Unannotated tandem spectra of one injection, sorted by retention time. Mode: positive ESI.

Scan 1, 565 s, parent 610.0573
610.0558/999
607.3781/28
563.3555/27
549.3339/18
505.3207/31
497.3123/24
493.2910/18
468.2931/19
447.2835/46
446.2769/18
435.2443/25
433.2409/23
429.2654/19
410.7474/23
389.2373/25
380.2314/19
353.2062/20
352.2026/18
334.1813/20
331.2002/21
313.1940/24
191.1244/19
175.1266/26
117.0888/39
115.0718/26
99.0758/18
87.0408/18

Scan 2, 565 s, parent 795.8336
795.8337/999
794.1537/39
794.0106/160
793.5085/267
781.4977/43
758.0051/60
757.4915/75
723.4651/51
665.4222/69
621.4084/69
607.3842/60
563.3636/64
545.3531/43
505.3263/43
491.3037/67
447.2818/78
433.2705/103
432.2586/48
389.2388/69
375.2251/43
371.2294/48
291.2081/39
233.1722/72
188.1006/65
186.1185/51
175.1281/118
157.1164/53
117.0878/126

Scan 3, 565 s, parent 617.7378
615.7139/552
615.3804/310
615.0443/589
614.7176/412
614.3669/291
563.3596/356
519.3228/389
505.3211/420
493.2822/360
461.2770/331
447.2786/999
438.2649/358
435.2423/304
432.2570/624
417.2507/287
410.2477/304
409.7640/298
403.2354/549
389.2415/787
380.2352/495
377.2013/529
374.2163/414
351.2172/306
345.1956/518
319.1666/400
255.1505/329
197.1077/298
117.0872/335

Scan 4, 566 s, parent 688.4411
688.4397/999
685.7589/14
679.4414/15
669.1026/16
667.0690/16
634.4014/15
621.4012/19
581.3330/15
567.3135/13
563.3629/13
463.2805/18
454.2717/17
447.2750/14
446.2780/13
419.2529/19
407.2184/15
405.2398/12
393.2007/14
391.2253/13
389.2358/14
387.2294/15
381.7383/13
371.2342/17
288.6863/14
115.0751/20
108.0817/15
87.0448/22

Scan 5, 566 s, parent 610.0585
610.0576/999
607.3643/20
591.3736/15
584.3664/14
583.3626/16
563.3575/32
549.3428/15
507.3011/14
493.2910/16
447.2842/37
439.7766/16
439.2661/28
435.2418/21
392.2236/15
389.2420/20
381.2345/16
380.2314/20
371.2271/17
319.1615/14
313.1917/17
186.1176/15
175.1292/31
166.0899/20
137.1005/15
117.0879/37
89.0562/16

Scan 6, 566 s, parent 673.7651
673.7643/999
672.1673/34
672.0693/15
671.9206/43
671.7373/18
671.4062/24
671.0682/22
670.7415/19
625.0600/16
621.4014/19
609.3629/19
593.3677/15
509.2838/15
491.2927/15
461.2720/15
439.2646/16
433.2722/23
421.2243/17
409.2500/17
405.2354/14
391.2145/17
377.2013/20
374.2077/16
349.1790/16
347.1958/19
233.1710/16
133.0823/24
115.0723/19

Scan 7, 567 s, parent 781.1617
781.1625/999
779.5021/27
778.5068/29
753.4830/29
737.4882/57
734.4436/23
727.7914/35
726.7760/25
681.4161/23
677.4411/21
622.4143/25
621.4036/57
565.3613/24
564.3691/26
563.3622/59
506.3311/26
505.3243/50
448.2843/24
447.2821/46
389.2406/70
371.2343/23
313.1928/29
233.1692/41
175.1301/35
144.0735/23
118.0916/23
117.0878/68
99.0789/23

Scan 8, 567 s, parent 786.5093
786.5085/999
784.4721/5
782.8114/5
782.4654/6
766.8051/10
766.4734/20
766.1403/13
737.4719/7
732.1228/5
680.4323/9
679.4323/10
621.3934/13
564.3521/15
563.3544/12
505.3180/15
447.2700/13
389.2364/15
331.1970/7
313.1863/12
273.1561/7
186.1156/7
175.1263/6
117.0867/10

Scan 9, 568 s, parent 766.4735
766.4736/999
763.4636/18
741.4340/15
719.7702/30
712.4344/20
688.4280/16
683.4042/18
621.8619/16
585.3442/16
584.3916/17
542.8206/22
491.2804/17
462.2557/16
455.2553/18
396.2298/16
393.1885/23
391.2182/18
233.1656/34
188.0967/16
175.1280/20
173.0889/27
166.0825/16
157.1149/29
133.0810/21
117.0853/34
115.0703/20
108.0841/25
87.0398/20

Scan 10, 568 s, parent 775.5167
752.1312/207
751.8022/329
751.4598/370
738.4821/220
737.4716/226
680.4330/174
679.4318/409
622.3936/244
621.3934/569
619.3848/187
564.3549/283
563.3525/693
506.3174/343
505.3145/816
448.2782/268
447.2729/999
445.2559/200
389.2346/771
387.2157/207
371.2249/295
331.1966/403
313.1873/343
233.1673/496
186.1149/237
177.1092/177
175.1259/588
117.0860/682
115.0705/303

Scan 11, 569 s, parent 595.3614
595.3608/999
592.6390/18
590.3409/21
563.8425/19
563.3509/31
562.3328/19
561.3303/24
521.2958/17
505.3009/26
493.2889/20
463.2610/20
447.2646/49
446.2567/26
431.2455/18
417.7348/20
417.2378/34
405.2234/18
402.2222/39
389.2273/27
388.2238/18
331.1905/20
313.1776/23
255.1403/20
249.1574/17
175.1220/25
117.0855/24
115.0729/20

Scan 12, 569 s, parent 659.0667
659.0645/999
656.7114/36
656.0424/16
623.3644/16
610.3670/20
581.3112/14
548.3061/14
523.2775/16
490.2854/16
465.2364/16
446.2621/20
431.2527/13
425.2420/14
424.2431/14
419.2401/13
417.2577/14
416.2329/16
389.2292/16
363.1821/26
349.1625/17
333.1604/19
233.1577/19
175.1232/19
133.0769/17
117.0824/19

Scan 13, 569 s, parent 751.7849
751.7852/999
748.1023/11
746.4373/11
703.4148/21
697.7418/19
697.4053/13
585.3320/14
534.3082/12
533.3138/12
526.2969/11
519.2954/11
493.2701/11
490.2800/12
476.7581/13
449.2463/13
419.2350/12
410.2282/12
405.2225/13
360.1884/12
359.7018/16
166.0825/13
157.1127/12
151.0803/13
144.0707/13
108.0778/27
99.0757/17
89.0535/20

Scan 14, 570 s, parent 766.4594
766.4574/999
763.7657/17
763.4150/30
737.4568/18
725.4263/19
722.4316/41
719.4019/17
713.3868/16
712.4087/17
712.0813/42
706.7689/23
578.3172/18
513.2761/16
432.2468/16
377.1984/16
349.1658/16
313.1721/16
233.1605/35
177.1045/21
175.1233/51
166.0817/20
157.1154/17
133.0772/20
117.0851/39
115.0686/31
108.0791/34
99.0746/38
87.0376/31

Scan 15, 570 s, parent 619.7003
619.7008/999
617.3950/34
600.3680/49
600.0253/40
595.6971/38
595.3601/47
563.3397/35
557.9869/85
539.9734/75
505.3051/42
482.2623/55
477.2336/49
467.2805/30
447.2687/40
445.2602/30
424.7288/38
419.2020/35
409.2444/30
395.2084/32
390.2208/37
389.2276/43
380.2277/33
366.1907/38
361.1613/32
346.1846/30
133.0799/34
117.0829/70
99.0747/31

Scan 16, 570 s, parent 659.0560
659.0546/999
653.3560/14
639.6344/14
639.3397/13
621.3737/20
607.3590/14
563.3352/14
549.3161/15
512.2884/18
511.7818/11
505.2934/12
491.2801/15
490.2766/11
483.2676/15
447.2576/17
432.2234/11
425.2303/15
421.2162/13
419.2354/19
402.2182/13
389.2207/12
364.1766/14
359.1904/13
331.1895/18
233.1566/11
133.0759/12
117.0831/21
89.0518/12

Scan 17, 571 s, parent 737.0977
737.0988/999
734.0692/12
709.4146/12
690.3904/12
688.7336/28
688.0581/12
683.0563/13
682.7384/16
565.3157/13
563.3226/13
518.3038/11
483.2660/20
476.2557/14
461.2638/13
440.2303/12
411.2160/20
396.7068/11
393.1763/13
388.2050/11
363.1708/12
353.1826/13
347.1757/13
305.1378/11
216.1186/12
197.0999/12
158.0816/15
117.0812/21
108.0788/12

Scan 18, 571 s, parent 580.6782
580.6763/999
574.7234/16
536.3036/19
535.3038/16
513.7995/16
505.2950/36
503.2803/19
487.2968/19
477.2714/35
447.2604/22
438.2540/23
437.2316/17
433.2468/23
424.2335/30
415.2342/18
389.2220/29
366.1909/23
327.1935/18
301.1131/18
197.1020/18
157.1095/16

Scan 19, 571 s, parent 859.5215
859.5226/999
857.2095/10
856.8879/9
855.9976/11
853.5206/10
816.5092/11
815.1384/13
814.8194/28
769.4174/9
768.4567/10
709.4192/18
679.4114/13
652.3845/11
651.3729/20
621.3715/16
594.3350/10
593.3422/14
563.3377/15
535.3061/17
505.2988/11
491.2787/12
419.2302/14
389.2263/14
371.2120/15
343.1796/10
331.1862/12
244.1494/11
233.1597/12

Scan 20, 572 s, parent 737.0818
737.0830/999
734.7217/19
734.0530/14
683.3767/12
682.7128/13
669.3362/12
667.3613/14
639.3308/12
595.3192/12
593.3192/15
577.2984/12
549.3134/13
505.2600/14
504.8072/12
497.2717/14
490.2596/18
477.2645/12
465.2152/12
463.2398/16
454.2248/14
407.1830/12
391.1887/15
389.2133/16
303.1685/12
144.0611/12
133.0722/26
115.0633/16

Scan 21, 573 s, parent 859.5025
859.5053/999
857.1738/13
855.9894/12
815.7968/16
815.4517/28
815.1250/56
814.7855/29
801.1347/14
800.7887/20
800.4596/26
800.1177/27
795.4622/12
786.9791/12
783.4094/15
738.4183/12
622.3550/12
600.3092/15
563.3173/14
536.2938/19
506.2839/17
505.2835/19
477.2545/12
447.2514/15
419.2149/19
389.2121/24
206.1173/15
175.1185/17
117.0820/12

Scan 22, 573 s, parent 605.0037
605.0029/999
603.3472/96
598.9219/46
581.3381/42
580.6624/104
563.3212/41
534.2811/38
505.2774/90
493.2366/45
491.2304/59
481.2169/45
447.2502/38
431.2325/45
380.1869/40
375.1579/46
373.1905/47
371.2102/42
363.1604/38
344.1698/39
331.1783/44
304.3339/44
201.1143/39
188.0851/78
115.0638/46

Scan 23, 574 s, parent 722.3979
722.3989/999
720.0543/13
719.6998/11
674.3726/17
674.0375/11
673.7048/23
673.3713/16
668.3520/12
668.0305/13
621.3337/13
512.2714/12
505.7659/11
498.2583/13
476.2358/14
469.2192/12
461.2325/11
447.2443/12
447.2201/18
439.7192/13
417.2216/12
359.1740/21
319.1442/12
283.1419/13
257.1083/11
157.1053/12
133.0715/18
117.0778/15
99.0697/17

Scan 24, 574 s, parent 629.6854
629.6830/999
628.0892/85
627.8348/60
626.9881/24
623.3210/19
565.3041/14
563.3156/16
551.2745/15
549.2979/17
546.3028/14
506.2776/20
505.2733/20
504.2730/21
496.2617/16
463.2380/16
447.2439/31
439.2294/14
435.2048/16
410.2072/16
389.2096/15
380.2027/15
352.6762/16
319.1378/25
175.1141/26
117.0774/24
115.0643/21
89.0517/18

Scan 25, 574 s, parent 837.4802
837.4819/999
815.7783/8
815.4471/14
815.1072/26
814.7830/12
795.4547/12
785.7541/11
785.4236/15
737.4159/10
722.0660/11
679.3836/9
665.3759/9
564.3096/10
563.3126/16
549.3071/12
525.2824/9
505.2792/16
496.2780/9
447.2442/13
433.2246/13
371.1978/9
291.1791/9
233.1451/14
186.1035/13
157.0855/9
117.0776/23
115.0626/10
87.0371/11

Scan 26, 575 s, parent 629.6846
629.6842/999
628.1516/15
628.0837/55
627.8347/41
623.3269/21
621.3552/18
603.3341/12
563.3123/25
555.3011/19
551.2809/13
506.2860/23
505.2793/34
493.2479/15
487.2677/14
468.7433/17
447.2413/41
439.2234/14
438.2309/13
410.2101/26
409.2261/13
391.1862/20
389.2063/19
377.1729/18
331.1752/13
186.1056/21
175.1174/18
117.0774/22
115.0618/20

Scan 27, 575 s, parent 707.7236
707.7240/999
704.7216/14
680.3905/11
667.3592/10
659.6946/10
659.0301/11
653.6758/10
563.3079/13
540.2883/10
489.2492/10
476.7415/10
463.2441/10
461.2339/13
454.2291/10
446.2385/11
439.2371/11
424.2239/10
410.2160/11
405.2018/15
331.1567/13
300.1454/10
117.0758/15
108.0721/14
99.0707/13

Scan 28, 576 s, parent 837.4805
837.4798/999
834.4435/13
815.4642/17
815.1111/13
814.7780/13
795.4481/9
785.7648/21
785.4259/13
781.4409/11
771.7519/9
679.3877/17
666.3690/10
665.3717/10
641.3524/9
506.2810/10
505.2734/11
467.2552/10
447.2362/10
433.2288/10
409.2176/13
389.2062/14
387.2013/9
380.2057/12
331.1722/10
273.1480/10
233.1487/13
175.1122/14
117.0763/21

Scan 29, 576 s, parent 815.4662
815.4686/999
785.4070/6
771.7761/7
771.0861/7
761.0773/6
760.7577/8
738.4230/7
722.3918/8
679.3826/11
621.3491/20
564.3200/7
563.3112/20
561.2947/5
505.2766/22
447.2448/22
390.2124/6
389.2086/16
371.1973/7
331.1678/7
291.1916/6
233.1478/10
215.1237/6
186.1061/6
175.1147/16
157.1005/7
117.0759/27
115.0654/13
99.0694/5

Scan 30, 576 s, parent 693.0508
693.0502/999
690.8914/17
690.7022/25
690.3665/14
690.0223/25
673.3874/13
665.3723/13
645.0197/17
644.3538/19
644.0222/14
540.2959/13
521.2727/19
505.2766/17
490.2512/18
475.7528/12
468.2415/29
463.2360/16
432.2184/13
405.1932/14
391.1867/18
389.1950/19
377.1716/12
374.1897/14
352.1749/13
343.1711/18
261.1029/13
133.0704/15
117.0773/21

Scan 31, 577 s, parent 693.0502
693.0496/999
690.8959/15
690.6823/19
690.3691/19
645.0151/15
644.3507/15
644.0173/12
579.3105/10
507.2609/11
505.2804/13
490.2568/11
475.2531/10
453.2449/10
447.2356/14
439.2215/12
432.2187/13
419.2122/16
417.1958/12
410.2047/14
388.2000/16
381.1893/14
363.1587/13
157.1057/10
133.0706/21
117.0767/26
116.0676/11
115.0604/13
89.0488/14

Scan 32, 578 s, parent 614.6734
614.6732/999
613.0704/14
565.2971/15
563.3145/14
521.2717/15
505.2739/12
475.2495/21
448.2458/15
447.2383/37
433.1953/13
431.2083/15
405.1967/12
389.2043/26
388.1992/19
380.7115/13
380.1985/12
371.2021/11
347.1662/13
313.1587/14
175.1133/29
117.0769/35
115.0617/19

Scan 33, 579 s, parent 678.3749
678.3741/999
676.3527/18
676.0268/13
675.8562/29
675.6804/20
675.6069/22
664.6160/11
651.3503/14
629.6847/13
489.2647/12
468.2390/13
463.2355/14
447.2394/21
446.2318/19
445.2285/12
419.2191/17
417.2156/12
410.7073/11
410.2056/12
381.1924/12
375.1960/12
305.1231/13
275.1143/13
233.7927/14
133.0733/12
117.0791/26
115.0605/14
87.0329/16

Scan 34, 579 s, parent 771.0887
771.0873/999
768.4022/13
755.3969/14
724.3816/16
723.0677/17
722.7247/15
722.4003/35
722.0519/17
717.7299/13
717.0504/14
716.7148/21
678.3672/16
519.7755/14
504.2671/14
498.2526/14
476.2424/16
468.2354/14
461.2371/21
432.2190/17
353.1609/14
328.6726/13
239.1063/15
195.0872/18
177.0916/14
175.1143/24
166.0712/17
144.0583/13
99.0683/20

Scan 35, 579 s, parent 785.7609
785.7623/999
753.4100/16
742.0646/19
741.7371/49
741.3995/15
731.7262/20
731.3845/28
726.7313/18
726.3869/18
709.3930/20
708.0703/16
636.8222/20
578.2871/16
541.2853/17
527.7736/16
462.2127/16
454.2239/15
447.2488/17
419.1867/15
403.2013/15
393.1592/17
331.1893/18
177.0960/22
175.1089/17
144.0582/19
117.0765/31
99.0672/18
87.0339/22

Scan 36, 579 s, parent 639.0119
639.0112/999
637.3516/30
637.1067/48
621.3381/54
615.9978/27
615.3389/46
615.0053/39
614.6705/52
606.3271/28
524.2722/27
519.2774/33
505.2732/29
461.2389/33
453.2195/28
447.2334/61
435.2025/28
419.2104/26
419.1832/36
389.2001/58
377.1720/33
361.1398/26
351.1888/40
305.1231/25
221.1129/26
117.0760/28
115.0627/41
107.9581/27
103.0253/26

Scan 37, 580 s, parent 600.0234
600.0225/999
598.3502/13
584.3225/16
563.3375/21
535.3062/36
505.2993/28
453.2607/14
448.2620/15
447.2595/27
445.2528/16
424.2423/14
419.2336/16
409.2291/21
395.2313/18
389.2216/26
380.2183/16
361.1896/23
351.1956/17
347.1761/21
255.1342/15
233.1583/22
157.0926/14
117.0824/18
108.0785/16

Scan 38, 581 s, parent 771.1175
771.1183/999
769.4211/23
768.9510/24
768.7128/15
768.4238/19
722.4226/25
717.0734/22
716.7403/31
683.3569/18
681.3821/15
678.0600/15
651.3777/16
593.3371/15
555.8196/17
534.3034/16
526.8007/18
504.2955/22
490.2572/15
449.2335/15
440.2377/24
437.1994/19
419.2319/25
393.1765/15
379.2053/16
115.0675/15
99.0738/15
89.0504/16
87.0378/17

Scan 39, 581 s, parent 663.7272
663.7257/999
661.0358/16
660.7036/12
651.3719/15
644.3885/13
593.3392/14
563.3365/15
479.2476/13
461.2481/16
447.2593/14
433.2390/14
419.2287/16
417.2260/18
405.2123/18
389.2245/16
375.2073/13
371.2148/13
362.1974/13
361.1929/17
233.1543/12
175.1204/15
157.1093/12
117.0820/26
108.0770/15
87.0346/14

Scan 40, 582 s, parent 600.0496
600.0496/999
593.3664/14
589.8204/14
568.3516/14
525.3284/22
511.3189/14
506.3268/22
505.3226/23
487.3063/14
482.2985/14
467.2910/18
453.2857/14
447.2777/37
424.2537/19
395.2355/26
390.2446/15
389.2377/24
371.2294/15
361.2066/16
331.1978/14
255.1570/13
175.1240/26
117.0865/26

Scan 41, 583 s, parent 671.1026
669.0885/644
668.7482/764
668.0828/669
649.4139/497
649.0773/482
648.7462/472
599.3640/482
563.3589/497
541.3269/581
512.8123/606
512.3064/691
505.3146/588
483.2869/999
467.2900/549
447.2774/766
425.7438/687
425.2436/971
396.7305/715
396.2276/837
389.2376/881
380.2349/494
363.1869/677
338.6872/490
331.1978/762
305.1478/624
157.1154/500
144.0749/478
117.0871/820

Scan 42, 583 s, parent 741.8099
741.8110/999
739.4633/17
725.4472/14
693.4478/17
692.7740/16
688.1050/13
678.4296/12
667.4068/10
551.3229/10
512.8081/11
505.3026/15
476.2896/10
468.2906/11
463.2712/15
461.7755/10
461.2788/14
446.2718/12
432.2597/14
419.2500/15
418.2470/12
417.2568/10
410.2448/14
366.7233/12
352.2077/10
233.1687/12
117.0886/15
115.0721/17

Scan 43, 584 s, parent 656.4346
654.4178/619
653.7444/702
653.6510/669
653.4127/650
548.3403/455
505.3207/613
490.8087/457
490.3004/824
468.7858/500
467.2983/461
461.7758/505
448.2812/559
447.2823/816
438.2756/513
435.2439/465
432.2597/924
403.2412/696
389.2439/999
380.2385/648
377.2045/604
374.2195/534
331.2009/461
319.1648/567
313.1914/725
186.1202/500
175.1290/771
133.0823/764
117.0882/596

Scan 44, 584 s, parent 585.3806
585.3801/999
583.8709/54
563.3631/27
547.3347/22
505.3348/30
491.3198/18
489.2934/25
447.2827/48
445.2704/26
433.2707/18
431.2647/38
389.2421/46
380.2284/19
375.2247/24
331.1982/21
299.1815/19
137.1100/20
117.0892/26
115.0723/24
99.0800/22

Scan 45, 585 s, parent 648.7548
648.7544/999
621.4095/28
563.3678/11
505.3311/11
497.3069/11
491.3047/10
468.2865/15
466.2845/9
449.2658/15
447.2846/22
439.2722/17
438.2780/10
435.2456/14
433.2643/11
431.2600/13
410.2445/13
391.2205/18
390.2448/11
389.2412/18
373.2274/10
371.2309/11
331.2101/12
255.1524/11
175.1304/29
133.0824/16
117.0877/17
115.0730/12
99.0792/12

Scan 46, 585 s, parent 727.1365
727.1368/999
724.4575/11
709.4509/9
683.4129/9
680.7433/10
678.7673/13
678.1068/13
673.0935/13
595.3624/10
505.3198/12
475.2932/9
468.2897/9
463.2725/12
449.2616/9
446.7767/10
433.2620/12
425.2564/9
395.2425/9
391.2218/11
347.1990/10
177.1090/21
175.1281/9
151.0835/8
133.0823/14
117.0887/18
115.0701/9
99.0767/8
89.0564/13

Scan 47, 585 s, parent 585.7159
585.7154/999
584.1185/20
583.8696/29
563.3657/32
549.3541/22
525.3333/20
506.3364/20
505.3320/28
491.3045/25
467.2962/23
460.3062/25
447.2835/36
438.2769/22
433.2679/43
375.2261/20
331.2020/18
299.1754/19
233.1666/18
184.8867/19
175.1282/27
117.0893/18

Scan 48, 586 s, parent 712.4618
712.4604/999
710.4749/38
709.7776/17
709.4395/20
696.4449/12
695.4354/13
667.4188/14
665.4125/13
664.4223/17
664.0958/40
663.7643/23
663.4243/21
623.3772/12
497.3110/12
493.2801/12
475.2943/12
468.2906/19
446.2728/16
435.2430/11
417.2495/12
405.2396/17
379.2353/14
361.2142/17
233.1706/14
175.1283/14
133.0827/16
117.0875/24
89.0583/12

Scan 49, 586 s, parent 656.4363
653.9105/554
653.7536/363
634.4094/639
634.0799/424
606.3749/402
563.3607/400
548.3428/360
519.8177/356
519.3187/344
516.3246/456
505.3236/494
490.3037/405
461.2872/437
448.2862/342
447.2823/466
435.2470/486
432.2621/473
403.2409/571
389.2440/999
377.2099/505
374.2203/480
351.2153/618
319.1651/515
197.1100/355
175.1282/356
133.0843/351
117.0887/625
115.0736/435

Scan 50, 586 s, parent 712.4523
712.4520/999
710.2068/19
709.4546/16
695.4208/12
679.1782/11
678.9138/14
664.0883/24
663.7553/13
663.4203/12
475.2796/10
468.2848/15
463.2684/10
449.2545/14
439.7585/11
432.2578/12
425.2354/14
424.2387/10
420.2473/13
419.2502/10
418.2507/11
417.2492/10
405.2376/20
389.2356/10
388.2303/13
361.2041/10
133.0825/20
117.0880/19
115.0709/17

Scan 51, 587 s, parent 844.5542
844.5552/999
842.5546/12
842.2211/30
841.8825/22
841.5658/14
819.8511/13
796.5165/21
795.5148/12
791.1630/12
790.8423/34
790.4908/39
790.1595/22
741.7930/14
738.4896/13
737.4780/13
679.4384/22
622.4047/12
621.3936/23
563.3588/22
505.3180/36
488.3245/11
448.2817/14
447.2784/19
445.2640/11
389.2342/22
175.1284/17
157.1140/14
117.0869/17

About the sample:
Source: Mus musculus
Mass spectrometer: maXis
This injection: treatment stage: Pre-treatment; treatment: 3SL in drinking water; material: feces; time: d2 before treamtent; method: C18 reverse phase, positive ESI LC-MS/MS
